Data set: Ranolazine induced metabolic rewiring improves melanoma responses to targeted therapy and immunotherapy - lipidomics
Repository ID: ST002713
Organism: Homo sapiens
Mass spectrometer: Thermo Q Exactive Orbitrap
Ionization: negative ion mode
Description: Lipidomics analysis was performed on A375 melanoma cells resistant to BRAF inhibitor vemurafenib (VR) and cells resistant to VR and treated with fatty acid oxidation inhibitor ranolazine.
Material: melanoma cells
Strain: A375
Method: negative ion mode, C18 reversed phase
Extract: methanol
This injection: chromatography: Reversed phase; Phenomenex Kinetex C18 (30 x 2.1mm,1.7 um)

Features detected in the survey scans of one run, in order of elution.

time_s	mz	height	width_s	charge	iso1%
112	291.1606	2.0e4	4	-	-
112	141.0544	1.3e4	3	-	-
112	152.0707	1.0e4	15	-	-
112	172.0971	8.0e3	3	-	-
113	389.2185	1.1e4	5	-	-
113	617.3571	1.1e4	2	-	-
113	154.0500	9.2e3	2	-	-
113	297.1709	8.9e3	6	-	-
113	245.9033	8.8e3	6	-	-
113	255.2468	2.0e4	12	-	-
113	345.1922	1.1e4	15	-	-
113	283.2807	7.6e3	5	-	-
113	351.2158	2.3e4	14	-	-
113	164.0708	1.1e4	24	-	-
113	415.3069	1.1e4	16	-	-
113	269.2271	1.0e4	5	-	-
113	461.2760	9.6e3	3	-	-
114	555.2730	8.2e4	4	1	35
114	645.3052	2.8e4	3	-	-
114	247.1704	2.1e4	6	-	-
114	519.2971	1.4e4	9	-	-
114	361.2425	9.5e3	2	-	-
114	475.2914	8.9e3	4	-	-
114	491.2863	8.8e3	3	-	-
114	285.2437	6.4e4	13	1	20
114	323.1901	4.7e4	3	-	-
114	570.2841	1.8e4	2	-	-
114	445.2963	1.1e4	4	-	-
114	443.2650	8.8e3	8	-	-
115	413.2912	1.8e4	22	-	-
115	337.1850	1.8e4	10	-	-
115	701.3338	1.6e4	3	-	-
115	501.3071	8.2e3	3	-	-
115	325.0788	3.9e4	5	-	-
115	493.2648	1.3e4	3	-	-
115	421.2266	1.2e4	2	-	-
115	429.3337	4.2e4	8	-	-
115	451.1513	3.7e4	4	-	-
115	271.2189	2.6e4	12	-	-
115	483.3329	1.5e4	21	-	-
115	141.0543	1.5e4	2	-	-
115	156.0657	1.1e4	6	-	-
115	339.1815	1.0e4	13	-	-
115	164.0344	1.0e4	2	-	-
116	199.0607	7.9e3	3	-	-
116	621.3055	4.9e4	8	-	-
117	367.2159	4.2e4	4	-	-
117	557.2892	1.9e4	3	-	-
117	430.3369	9.0e3	5	-	-
117	383.2077	8.8e3	4	-	-
117	245.9035	8.7e3	3	-	-
117	526.3154	6.0e4	4	1	35
117	281.2125	4.9e4	17	1	21
117	223.1701	1.5e4	9	-	-
117	291.1606	9.0e3	3	-	-
117	403.2340	9.0e3	4	-	-
118	515.6812	5.6e4	3	2	40
118	411.2420	3.0e4	4	-	-
118	410.1620	2.9e4	4	-	-
118	407.1877	1.9e4	5	-	-
118	427.3430	1.8e4	15	-	-
118	147.7882	1.7e4	3	-	-
118	228.1684	1.1e4	8	-	-
118	517.3018	1.1e4	8	-	-
118	183.0111	1.1e4	2	-	-
118	270.1645	7.9e3	68	-	-
118	255.2468	2.1e4	23	-	-
118	177.0913	1.7e4	91	-	-
118	499.2933	1.5e4	10	-	-
118	337.2379	1.2e4	22	-	-
118	361.2427	9.0e3	3	-	-
119	211.1699	3.1e4	35	-	-
119	611.0372	3.0e4	3	-	-
119	331.2129	1.8e4	5	-	-
119	381.1134	1.1e4	4	-	-
119	148.0757	1.1e4	6	-	-
119	169.0974	1.0e4	10	-	-
119	427.1976	1.0e4	2	-	-
119	515.2863	9.3e3	4	-	-
119	182.0816	9.3e3	4	-	-
119	305.1610	8.8e3	9	-	-
119	200.8584	7.7e4	78	-	-
119	496.2685	2.9e4	5	-	-
119	571.2902	2.5e4	2	-	-
119	455.2674	2.3e4	6	-	-
119	622.3089	1.9e4	7	-	-
119	137.0597	1.2e4	60	-	-
119	144.0737	1.1e4	9	-	-
119	498.2630	5.3e4	6	-	-
119	299.2230	3.3e4	29	-	-
119	483.2738	1.5e4	5	-	-
119	253.1081	1.1e4	16	-	-
119	543.3192	1.0e4	5	-	-
119	493.2656	1.0e4	3	-	-
120	522.2840	1.2e5	7	1	33
120	221.9577	1.1e4	4	-	-
120	342.2286	9.4e3	3	-	-
120	567.2981	1.8e4	8	-	-
120	517.2654	1.2e4	3	-	-
120	404.1503	1.2e4	5	-	-
121	339.2541	1.9e4	31	-	-
121	240.9683	1.2e4	16	-	-
121	137.0233	1.0e4	10	-	-
121	201.8585	2.1e4	58	-	-
121	401.2547	1.4e4	36	-	-
121	445.2083	1.1e4	22	-	-
121	328.2577	1.1e4	10	-	-
121	405.2133	1.1e4	8	-	-
122	271.2281	1.4e5	31	1	19
122	296.2314	8.1e4	12	-	-
122	647.3212	1.8e4	5	-	-
122	281.1746	1.6e4	14	-	-
122	457.2812	1.1e4	4	-	-
122	485.3120	9.4e3	6	-	-
122	333.2286	1.2e5	3	1	17
122	597.3055	5.7e4	7	1	30
122	564.0969	5.5e4	3	1	36
122	198.8639	9.5e3	6	-	-
122	499.3281	1.1e4	4	-	-
122	169.0498	1.1e4	28	-	-
122	297.1710	1.0e4	7	-	-
123	552.3311	1.2e5	9	1	32
123	250.1449	8.6e4	4	-	-
123	221.1544	3.1e4	5	-	-
123	266.1517	1.2e4	4	-	-
123	178.8582	1.1e4	4	-	-
123	478.2933	1.1e4	4	-	-
123	373.2234	1.2e4	6	-	-
124	403.2704	6.3e4	25	1	28
124	602.3465	3.4e4	8	1	37
124	409.2362	2.5e4	3	-	-
124	311.2957	1.2e4	8	-	-
124	477.2703	1.2e4	31	-	-
124	182.0816	1.0e4	3	-	-
124	381.2319	1.0e5	3	1	21
124	198.9037	9.5e4	48	-	-
124	388.2531	4.3e4	3	1	36
124	450.2629	3.2e4	9	-	-
124	408.2521	2.1e4	5	-	-
124	427.1975	9.0e3	3	-	-
125	424.1778	2.1e4	3	-	-
125	415.2706	1.6e4	14	-	-
125	316.2131	1.2e4	6	-	-
125	387.2755	8.4e3	3	-	-
125	425.2582	7.1e4	3	1	25
125	509.2886	7.0e4	5	1	23
125	613.0328	2.3e4	3	-	-
125	421.2036	2.0e4	3	-	-
125	425.2910	1.3e4	11	-	-
125	541.3370	1.2e4	4	-	-
125	289.1658	1.0e4	5	-	-
125	415.3068	1.0e4	5	-	-
126	469.2837	4.6e4	3	-	-
126	626.3470	2.8e4	6	1	37
126	513.3095	2.8e4	4	-	-
126	557.3350	2.4e4	7	-	-
126	229.1808	1.6e4	56	-	-
126	200.1369	1.0e4	5	-	-
126	502.2855	1.3e4	4	-	-
126	371.2444	1.2e4	4	-	-
126	249.1860	5.3e4	3	-	-
126	321.2201	3.2e4	8	-	-
126	435.2506	2.0e4	5	-	-
126	339.1828	1.3e4	8	-	-
126	141.0545	1.2e4	9	-	-
126	169.0974	1.1e4	3	-	-
127	149.0086	1.3e5	4	-	-
127	578.3469	8.7e4	7	1	30
127	1395.7498	2.9e4	2	3	254
127	166.0396	1.7e4	3	-	-
127	150.0081	1.3e4	2	-	-
127	489.2341	1.3e4	3	-	-
127	180.9228	1.3e4	6	-	-
127	181.0976	1.1e4	9	-	-
127	269.1509	9.7e3	3	-	-
127	300.2626	3.3e4	22	-	-
127	373.2962	1.6e4	5	-	-
127	308.0076	1.5e4	23	-	-
128	524.3358	5.0e4	4	1	32
128	628.3626	3.0e4	8	-	-
128	186.1209	1.1e4	2	-	-
128	525.3800	1.0e4	3	-	-
128	389.2186	1.5e4	13	-	-
128	209.1179	1.4e4	97	-	-
128	259.0823	1.2e4	28	-	-
128	383.2441	9.2e3	4	-	-
128	351.2215	1.1e5	3	1	20
128	417.2862	4.5e4	7	-	-
128	473.2758	1.4e4	48	-	-
128	237.1858	1.2e4	4	-	-
128	449.3277	1.1e4	3	-	-
129	226.1891	4.8e4	11	-	-
129	566.3468	4.6e4	5	1	30
129	371.2804	3.8e4	12	-	-
129	144.0445	1.9e4	96	-	-
129	467.3381	1.7e4	14	-	-
129	419.3021	1.6e4	6	-	-
129	314.2422	1.6e4	38	-	-
129	551.2998	1.5e4	2	-	-
129	457.2811	1.2e4	6	-	-
